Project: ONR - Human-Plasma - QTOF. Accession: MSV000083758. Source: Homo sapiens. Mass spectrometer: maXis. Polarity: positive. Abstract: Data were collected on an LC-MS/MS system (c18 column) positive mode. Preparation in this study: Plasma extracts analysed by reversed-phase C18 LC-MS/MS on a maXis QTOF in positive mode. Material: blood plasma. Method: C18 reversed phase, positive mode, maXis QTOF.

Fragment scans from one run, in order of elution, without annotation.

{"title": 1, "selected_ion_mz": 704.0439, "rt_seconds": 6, "data": {"582.0166": 5.9, "602.0259": 5.2, "644.0096": 100.0, "645.0118": 20.2}}

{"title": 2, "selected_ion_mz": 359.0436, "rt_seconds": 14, "data": {"132.0036": 25.3, "146.0194": 11.3, "189.0616": 8.0, "199.9912": 35.1, "204.0253": 29.5, "243.0330": 7.6, "255.0334": 21.1, "257.0491": 23.2, "269.0491": 100.0, "270.0524": 8.1, "287.0617": 7.1, "301.0387": 39.6, "315.0552": 8.1, "359.0437": 76.0}}

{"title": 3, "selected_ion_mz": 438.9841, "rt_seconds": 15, "data": {"80.9484": 12.4, "82.9443": 7.2, "138.9070": 4.4, "154.9688": 5.2, "164.9306": 13.6, "198.8617": 8.1, "199.9921": 8.8, "222.8891": 5.2, "255.0306": 6.4, "335.0222": 4.1, "337.0584": 4.1, "381.0234": 29.8, "403.0074": 100.0, "404.0108": 13.6}}

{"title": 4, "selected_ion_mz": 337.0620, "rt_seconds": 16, "data": {"132.0035": 47.3, "138.0535": 8.7, "146.0191": 38.7, "160.0346": 8.3, "175.0458": 21.8, "178.0092": 23.4, "203.0775": 33.2, "204.0247": 64.9, "217.0563": 9.3, "221.0528": 9.1, "233.0506": 22.0, "261.0464": 16.1, "279.0565": 70.4, "337.0620": 100.0}}

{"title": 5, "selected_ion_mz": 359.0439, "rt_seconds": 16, "data": {"132.0037": 23.3, "146.0193": 19.0, "189.0619": 7.7, "199.9912": 31.2, "204.0243": 26.7, "226.0070": 7.2, "243.0326": 10.5, "255.0331": 18.7, "257.0497": 17.6, "269.0489": 100.0, "270.0506": 7.2, "301.0394": 40.8, "315.0514": 8.1, "359.0436": 56.5}}

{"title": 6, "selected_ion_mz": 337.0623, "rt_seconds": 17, "data": {"132.0033": 56.3, "138.0527": 24.2, "146.0189": 49.9, "160.0360": 13.7, "175.0450": 35.4, "178.0088": 27.6, "203.0773": 37.6, "204.0246": 94.3, "221.0512": 13.9, "233.0512": 26.8, "247.0639": 12.2, "261.0453": 18.2, "279.0580": 75.4, "337.0620": 100.0}}

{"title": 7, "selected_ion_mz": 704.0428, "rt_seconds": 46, "data": {"602.0223": 9.3, "644.0082": 100.0, "645.0058": 16.5}}

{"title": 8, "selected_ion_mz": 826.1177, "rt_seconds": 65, "data": {"146.0580": 3.3, "188.0713": 37.7, "189.0744": 3.7, "205.0974": 9.0, "249.0612": 5.3, "622.0308": 100.0, "623.0309": 15.8, "624.0275": 3.1}}

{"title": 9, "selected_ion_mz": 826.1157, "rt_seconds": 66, "data": {"146.0604": 2.5, "188.0707": 33.0, "189.0747": 6.1, "205.0973": 10.2, "249.0655": 4.0, "622.0278": 100.0, "623.0332": 12.6}}

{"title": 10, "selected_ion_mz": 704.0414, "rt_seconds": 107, "data": {"602.0333": 5.2, "644.0108": 100.0, "645.0143": 17.1}}

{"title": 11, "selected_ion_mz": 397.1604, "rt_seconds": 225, "data": {"232.1707": 2.6, "361.1827": 4.6, "397.1607": 100.0}}

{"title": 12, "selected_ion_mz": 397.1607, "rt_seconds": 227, "data": {"223.1025": 5.6, "361.1827": 7.4, "397.1612": 100.0}}

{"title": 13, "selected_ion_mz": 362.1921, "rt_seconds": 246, "data": {"189.0489": 19.3, "359.6852": 31.5, "362.1927": 100.0}}

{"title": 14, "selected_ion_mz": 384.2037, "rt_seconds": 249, "data": {"265.0421": 6.1, "384.2042": 100.0}}

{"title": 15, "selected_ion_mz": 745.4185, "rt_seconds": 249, "data": {"744.3580": 1.3, "745.4183": 100.0}}

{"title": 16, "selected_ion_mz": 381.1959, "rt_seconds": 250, "data": {"133.0909": 50.5, "189.0466": 71.8, "196.0903": 49.5, "251.0838": 47.9, "262.1226": 41.0, "379.1475": 92.5, "381.1995": 100.0}}

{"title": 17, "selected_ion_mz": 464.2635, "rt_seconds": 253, "data": {"212.1090": 4.8, "300.1978": 10.9, "304.1922": 6.6, "318.2062": 8.7, "464.2651": 100.0}}

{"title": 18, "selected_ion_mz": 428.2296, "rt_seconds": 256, "data": {"135.0049": 1.6, "177.1132": 2.0, "233.0722": 1.5, "240.1096": 1.7, "425.2303": 3.4, "425.7240": 5.1, "428.2301": 100.0}}

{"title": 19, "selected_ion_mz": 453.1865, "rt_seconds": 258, "data": {"128.0679": 3.9, "288.1982": 3.4, "304.1889": 3.5, "305.1998": 3.5, "417.2136": 8.3, "450.2424": 7.5, "453.1859": 100.0}}

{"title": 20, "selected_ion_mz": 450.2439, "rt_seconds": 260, "data": {"174.0699": 1.7, "177.1105": 1.8, "286.1806": 2.0, "447.2370": 5.1, "447.7352": 3.9, "448.2286": 2.8, "450.2433": 100.0}}

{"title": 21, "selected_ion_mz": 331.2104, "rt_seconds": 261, "data": {"227.1167": 3.5, "239.0771": 2.0, "240.0907": 2.1, "255.1124": 11.4, "256.1156": 2.8, "329.1927": 6.6, "331.2097": 100.0}}

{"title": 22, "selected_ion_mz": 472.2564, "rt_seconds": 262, "data": {"89.0621": 1.6, "133.0878": 1.9, "144.0782": 1.2, "177.1118": 2.3, "207.0657": 1.4, "240.1121": 1.4, "269.0480": 1.2, "290.2144": 2.7, "452.2562": 1.3, "454.2787": 1.3, "469.2544": 6.3, "469.7562": 2.7, "472.2568": 100.0}}

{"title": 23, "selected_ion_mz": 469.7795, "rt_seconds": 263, "data": {"240.1140": 100.0, "452.2651": 65.4, "468.2569": 88.5}}

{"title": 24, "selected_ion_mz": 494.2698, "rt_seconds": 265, "data": {"133.0875": 2.9, "177.1133": 2.4, "193.0321": 2.3, "235.0529": 2.7, "320.1321": 8.8, "332.2216": 3.8, "362.1375": 1.7, "491.1588": 20.7, "491.2609": 2.3, "491.7706": 2.2, "492.1586": 6.5, "492.2894": 6.0, "494.2699": 100.0}}

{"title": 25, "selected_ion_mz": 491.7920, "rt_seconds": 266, "data": {"332.2219": 2.2, "355.0406": 2.2, "417.2235": 2.3, "453.1858": 9.1, "455.1812": 2.5, "489.1626": 100.0, "490.1648": 17.5}}

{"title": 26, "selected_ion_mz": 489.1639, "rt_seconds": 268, "data": {"345.1912": 3.7, "355.0417": 4.1, "385.0514": 6.7, "453.1847": 9.1, "486.2341": 2.7, "487.2505": 3.6, "489.1621": 100.0}}

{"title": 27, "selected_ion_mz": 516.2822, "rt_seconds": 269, "data": {"513.2665": 6.7, "516.2812": 100.0}}

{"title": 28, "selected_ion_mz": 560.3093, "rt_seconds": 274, "data": {"199.0218": 8.9, "387.2160": 7.4, "560.3095": 100.0}}

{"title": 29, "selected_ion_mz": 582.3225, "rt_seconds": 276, "data": {"133.0863": 4.6, "582.3232": 100.0}}

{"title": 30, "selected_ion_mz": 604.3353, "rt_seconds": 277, "data": {"89.0600": 2.8, "133.0866": 2.6, "144.0776": 3.5, "601.3296": 4.5, "601.8284": 1.5, "604.3366": 100.0}}

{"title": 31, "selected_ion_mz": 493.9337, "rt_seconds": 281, "data": {"188.9198": 5.2, "328.2268": 9.3, "346.2387": 13.1, "347.2410": 6.5, "492.2982": 100.0, "493.9367": 9.0}}

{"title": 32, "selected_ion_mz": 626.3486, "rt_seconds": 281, "data": {"412.2846": 2.6, "413.2888": 3.5, "456.9925": 2.0, "540.0117": 3.4, "541.0066": 12.6, "542.0073": 2.6, "559.0136": 4.9, "622.0267": 4.3, "623.0317": 100.0, "624.0337": 35.6}}

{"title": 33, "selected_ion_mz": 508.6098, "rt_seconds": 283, "data": {"314.2117": 18.2, "336.2114": 19.8, "346.2413": 100.0, "364.2512": 21.4, "478.2856": 13.3, "506.2984": 19.5, "508.6137": 24.6}}

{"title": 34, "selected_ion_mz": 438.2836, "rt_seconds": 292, "data": {"111.0425": 3.4, "262.2197": 4.2, "272.1997": 5.9, "274.2187": 16.3, "290.2138": 89.4, "291.2175": 18.6, "292.2226": 4.6, "293.2271": 5.0, "418.2593": 11.6, "436.2697": 100.0, "438.2839": 38.4}}

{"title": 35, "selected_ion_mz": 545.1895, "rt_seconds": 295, "data": {"132.9872": 3.8, "369.1659": 5.4, "509.2130": 8.3, "511.2153": 2.9, "545.1887": 100.0}}

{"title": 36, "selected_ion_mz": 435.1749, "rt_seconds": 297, "data": {"290.2096": 10.6, "308.2226": 5.3, "399.2048": 8.5, "418.2635": 5.3, "435.1755": 100.0}}

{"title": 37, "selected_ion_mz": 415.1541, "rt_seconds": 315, "data": {"90.9767": 5.7, "91.0545": 6.7, "133.0999": 7.6, "142.9386": 100.0, "145.1008": 5.5, "147.1183": 16.8, "173.1366": 7.3, "199.1470": 6.3, "255.2118": 18.5}}

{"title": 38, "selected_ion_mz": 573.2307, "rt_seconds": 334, "data": {"123.0390": 5.6, "370.9672": 5.0, "379.1886": 45.1, "380.1889": 10.0, "381.2079": 6.6, "397.1981": 100.0, "398.1993": 25.2, "399.2130": 11.8, "401.2263": 11.7, "573.2313": 16.1}}

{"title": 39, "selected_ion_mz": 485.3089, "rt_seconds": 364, "data": {"483.2906": 24.2, "485.3087": 100.0}}

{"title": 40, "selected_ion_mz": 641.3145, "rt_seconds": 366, "data": {"639.3234": 3.9, "641.3126": 100.0}}

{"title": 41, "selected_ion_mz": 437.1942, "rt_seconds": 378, "data": {"177.1271": 4.8, "188.9161": 4.8, "303.1226": 17.3, "435.3283": 4.9, "437.1919": 100.0}}

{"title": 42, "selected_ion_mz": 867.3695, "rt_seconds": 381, "data": {"437.1953": 7.7, "453.1678": 100.0, "454.1700": 22.8, "455.1683": 10.3}}

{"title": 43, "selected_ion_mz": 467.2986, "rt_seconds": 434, "data": {"99.0803": 5.5, "419.1742": 5.4, "429.3344": 8.5, "467.2971": 100.0}}

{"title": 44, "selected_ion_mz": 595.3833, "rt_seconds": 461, "data": {"128.9537": 4.8, "353.2651": 4.8, "595.3811": 100.0}}

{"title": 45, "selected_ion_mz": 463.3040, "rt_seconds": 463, "data": {"137.0960": 7.4, "165.0927": 43.4, "166.0940": 9.0, "343.2209": 10.7, "345.2349": 5.2, "463.3036": 100.0}}

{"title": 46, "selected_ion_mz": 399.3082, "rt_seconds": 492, "data": {"283.2730": 3.8, "311.2947": 12.3, "312.3019": 4.3, "343.2227": 5.7, "399.3087": 100.0}}

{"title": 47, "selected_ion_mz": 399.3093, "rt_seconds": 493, "data": {"123.1177": 4.2, "311.2947": 55.0, "312.2983": 5.5, "343.2211": 13.0, "399.3080": 100.0}}

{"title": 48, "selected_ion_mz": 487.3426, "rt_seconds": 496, "data": {"80.9489": 10.9, "145.1008": 12.1, "263.0483": 53.5, "281.2519": 11.3, "319.1106": 98.3, "320.1185": 18.4, "345.2416": 11.5, "375.1727": 100.0, "376.1757": 38.0, "485.3249": 15.6}}

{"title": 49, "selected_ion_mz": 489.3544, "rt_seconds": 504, "data": {"196.8635": 4.6, "263.0490": 50.7, "264.0535": 7.8, "319.1107": 56.7, "320.1114": 19.9, "371.2528": 6.3, "375.1708": 89.3, "376.1781": 15.4, "431.2318": 13.9, "487.3355": 13.4, "489.3571": 100.0}}

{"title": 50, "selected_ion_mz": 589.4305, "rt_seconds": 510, "data": {"531.2537": 4.4, "587.5484": 80.5, "589.4283": 100.0}}

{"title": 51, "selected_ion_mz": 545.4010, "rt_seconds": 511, "data": {"139.0768": 2.4, "283.2646": 2.7, "361.2402": 2.5, "543.3572": 3.5, "545.4017": 100.0}}

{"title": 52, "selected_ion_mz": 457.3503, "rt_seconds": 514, "data": {"95.0846": 4.4, "343.2224": 22.2, "345.2398": 3.6, "457.3500": 100.0}}

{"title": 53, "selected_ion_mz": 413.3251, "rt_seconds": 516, "data": {"345.2354": 12.4, "413.3241": 100.0}}

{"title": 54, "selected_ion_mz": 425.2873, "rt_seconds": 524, "data": {"223.0956": 5.4, "425.2887": 100.0}}

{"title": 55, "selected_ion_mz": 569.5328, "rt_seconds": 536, "data": {"99.0629": 2.1, "113.0783": 2.4, "117.0715": 2.9, "131.0892": 3.9, "283.2816": 2.5, "295.2814": 2.3, "310.3119": 1.9, "311.3129": 2.8, "313.2918": 3.0, "317.2486": 7.0, "551.5205": 12.7, "552.5250": 4.7, "553.5196": 1.8, "569.5320": 100.0}}

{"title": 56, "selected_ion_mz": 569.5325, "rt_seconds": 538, "data": {"121.0644": 6.6, "123.0403": 8.2, "131.0914": 7.5, "137.0566": 6.5, "184.8875": 10.0, "251.1230": 6.8, "282.2841": 9.0, "310.3085": 9.1, "311.3138": 7.1, "317.2523": 7.1, "535.3314": 8.0, "551.5220": 10.8, "566.6188": 11.2, "569.5316": 100.0}}

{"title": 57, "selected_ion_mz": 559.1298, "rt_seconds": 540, "data": {"223.0617": 4.6, "225.0455": 3.4, "301.0665": 3.4, "559.1303": 100.0}}

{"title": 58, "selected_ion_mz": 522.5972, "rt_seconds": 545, "data": {"298.3504": 4.7, "522.5972": 100.0}}

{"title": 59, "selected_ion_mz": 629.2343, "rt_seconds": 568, "data": {"137.0992": 4.1, "313.0908": 3.6, "331.1032": 100.0, "332.1089": 21.6, "333.1048": 5.8, "343.1035": 37.2, "344.1071": 6.4}}

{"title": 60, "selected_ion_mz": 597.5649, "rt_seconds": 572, "data": {"99.0635": 4.4, "117.0387": 7.9, "117.0752": 6.5, "123.0414": 9.9, "255.1199": 5.6, "295.1503": 4.7, "313.2945": 6.0, "327.2733": 5.5, "331.3017": 6.3, "379.1306": 4.5, "579.5568": 11.7, "580.5642": 6.9, "595.3067": 8.3, "597.5623": 100.0}}

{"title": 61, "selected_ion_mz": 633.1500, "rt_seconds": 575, "data": {"223.0646": 2.0, "226.0365": 1.5, "283.0515": 1.7, "287.0070": 1.7, "299.0605": 2.4, "300.0618": 1.6, "355.0676": 4.0, "356.0711": 2.0, "357.0666": 6.2, "358.0709": 2.0, "359.0639": 1.8, "631.4372": 2.8, "631.4824": 1.7, "633.1507": 100.0}}

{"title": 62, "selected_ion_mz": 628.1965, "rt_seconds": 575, "data": {"223.0646": 58.5, "225.0477": 22.0, "267.0004": 15.6, "281.0529": 21.4, "285.0097": 32.1, "286.0143": 10.4, "299.0620": 68.5, "331.1017": 23.3, "341.0202": 13.5, "355.0711": 100.0, "356.0723": 29.7, "357.0720": 28.2, "359.0265": 15.3, "371.1001": 26.8}}

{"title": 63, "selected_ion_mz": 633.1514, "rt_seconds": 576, "data": {"162.9118": 2.1, "184.8870": 3.5, "223.0630": 3.4, "242.8461": 3.8, "281.0506": 2.3, "299.0653": 2.1, "302.7990": 2.6, "311.2957": 4.7, "331.0964": 4.3, "332.1015": 2.7, "356.0672": 2.4, "357.0666": 5.1, "358.0725": 2.6, "633.1501": 100.0}}

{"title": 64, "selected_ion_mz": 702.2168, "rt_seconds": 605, "data": {"223.0643": 40.5, "225.0442": 15.5, "281.0485": 16.0, "285.0104": 18.8, "299.0648": 33.3, "341.0163": 15.3, "355.0704": 100.0, "356.0728": 30.0, "357.0693": 17.7, "359.0333": 39.1, "360.0273": 14.1, "372.0996": 13.1, "429.0965": 17.6, "430.0881": 16.0}}

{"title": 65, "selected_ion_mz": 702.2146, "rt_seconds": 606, "data": {"223.0655": 41.8, "225.0461": 12.2, "266.9983": 11.6, "281.0523": 19.4, "285.0088": 23.3, "299.0618": 31.2, "300.0664": 10.8, "341.0187": 16.2, "355.0688": 100.0, "356.0710": 21.3, "357.0707": 11.7, "359.0312": 27.7, "360.0308": 15.9, "371.1006": 19.4}}

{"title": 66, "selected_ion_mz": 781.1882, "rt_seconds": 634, "data": {"223.0632": 5.8, "281.0526": 2.1, "284.8125": 2.5, "299.0612": 4.6, "300.0638": 2.9, "342.7744": 2.0, "355.0721": 5.1, "356.0678": 6.3, "357.0686": 6.4, "359.0284": 3.0, "361.0270": 2.4, "373.0986": 3.3, "431.0844": 2.6, "781.1887": 100.0}}

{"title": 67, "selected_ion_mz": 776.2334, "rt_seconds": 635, "data": {"223.0636": 27.1, "281.0511": 16.9, "285.0096": 18.1, "299.0618": 43.3, "300.0637": 12.8, "341.0197": 16.4, "355.0701": 100.0, "356.0691": 37.2, "357.0697": 16.9, "359.0321": 36.5, "371.1008": 32.9, "372.1011": 13.0, "373.1019": 11.0, "429.0890": 24.0}}

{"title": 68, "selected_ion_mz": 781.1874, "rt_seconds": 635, "data": {"223.0618": 2.6, "281.0520": 1.9, "284.8202": 2.8, "299.0656": 2.3, "300.0669": 1.8, "301.0581": 1.8, "355.0699": 8.0, "356.0733": 7.3, "357.0686": 9.4, "358.0704": 3.4, "361.0297": 4.5, "371.1030": 3.4, "373.0965": 2.2, "781.1860": 100.0}}

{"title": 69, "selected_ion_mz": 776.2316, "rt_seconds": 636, "data": {"223.0637": 28.0, "266.9964": 9.2, "281.0526": 10.5, "284.8113": 10.9, "299.0640": 48.6, "341.0183": 11.9, "355.0724": 100.0, "356.0739": 21.3, "357.0688": 19.2, "359.0288": 31.0, "360.0251": 8.9, "371.1018": 21.6, "372.1028": 18.8, "429.0896": 12.6}}

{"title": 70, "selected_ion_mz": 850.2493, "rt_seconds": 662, "data": {"223.0641": 16.6, "281.0496": 10.8, "285.0110": 10.4, "299.0642": 30.0, "341.0188": 14.9, "355.0707": 100.0, "356.0707": 43.7, "357.0680": 26.0, "359.0277": 28.9, "371.1017": 46.6, "372.1047": 8.8, "429.0875": 24.8, "430.0896": 11.7, "445.1166": 12.8}}

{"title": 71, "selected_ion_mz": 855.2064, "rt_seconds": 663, "data": {"223.0631": 9.4, "281.0530": 6.3, "299.0621": 13.4, "355.0705": 31.0, "356.0707": 25.9, "357.0687": 23.4, "358.0655": 7.7, "359.0284": 7.6, "361.0267": 6.7, "371.1004": 11.2, "372.1049": 7.9, "373.0983": 7.4, "429.0878": 6.5, "855.2043": 100.0}}

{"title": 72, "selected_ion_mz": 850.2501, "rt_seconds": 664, "data": {"190.9030": 12.0, "223.0697": 16.4, "281.0500": 12.0, "285.0110": 16.2, "299.0616": 25.6, "341.0180": 13.5, "342.0163": 13.5, "355.0705": 100.0, "356.0691": 32.2, "357.0654": 17.3, "359.0291": 42.5, "371.1034": 41.3, "372.1024": 15.3, "429.0887": 27.4}}

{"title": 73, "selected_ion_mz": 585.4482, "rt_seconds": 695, "data": {"123.0422": 5.9, "181.0858": 5.4, "190.9036": 5.6, "197.0757": 6.5, "213.0135": 8.3, "223.0978": 7.2, "249.1107": 6.4, "251.1241": 5.5, "264.9820": 5.1, "265.1037": 5.4, "325.1563": 5.6, "529.3834": 9.4, "583.3531": 5.4, "585.4495": 100.0}}

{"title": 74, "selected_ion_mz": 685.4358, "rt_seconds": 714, "data": {"685.4354": 100.0}}

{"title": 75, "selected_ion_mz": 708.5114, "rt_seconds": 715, "data": {"181.0845": 6.4, "216.9244": 8.4, "439.2054": 22.2, "440.2087": 6.9, "495.2667": 72.5, "496.2684": 25.6, "497.2749": 7.0, "551.3295": 94.4, "552.3336": 35.8, "607.3932": 100.0, "608.3908": 50.3, "663.4532": 61.9, "664.4523": 36.5, "665.4594": 8.7}}

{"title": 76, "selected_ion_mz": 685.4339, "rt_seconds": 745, "data": {"123.0435": 7.8, "158.9641": 6.3, "193.0843": 4.1, "209.0772": 5.5, "216.9210": 4.5, "226.9494": 9.7, "253.1065": 3.5, "255.1226": 5.6, "279.1165": 4.6, "295.1560": 4.0, "311.1473": 3.8, "683.4411": 9.0, "683.6252": 3.9, "685.4360": 100.0}}

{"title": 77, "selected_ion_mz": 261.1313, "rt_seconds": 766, "data": {"105.0722": 3.7, "164.1064": 5.4, "220.1734": 6.3, "259.1167": 5.2, "261.1313": 100.0}}

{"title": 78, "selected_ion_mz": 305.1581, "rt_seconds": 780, "data": {"80.9517": 5.8, "167.9935": 8.1, "303.1415": 22.7, "305.1569": 100.0}}

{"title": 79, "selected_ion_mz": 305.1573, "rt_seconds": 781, "data": {"82.9445": 4.8, "167.9926": 11.8, "303.1421": 29.3, "305.1583": 100.0}}

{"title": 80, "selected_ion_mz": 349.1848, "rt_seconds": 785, "data": {"293.1394": 4.8, "347.1628": 13.9, "349.1845": 100.0}}

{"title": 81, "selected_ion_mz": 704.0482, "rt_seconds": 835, "data": {"602.0194": 4.4, "622.0359": 3.7, "644.0107": 100.0, "645.0063": 11.6}}
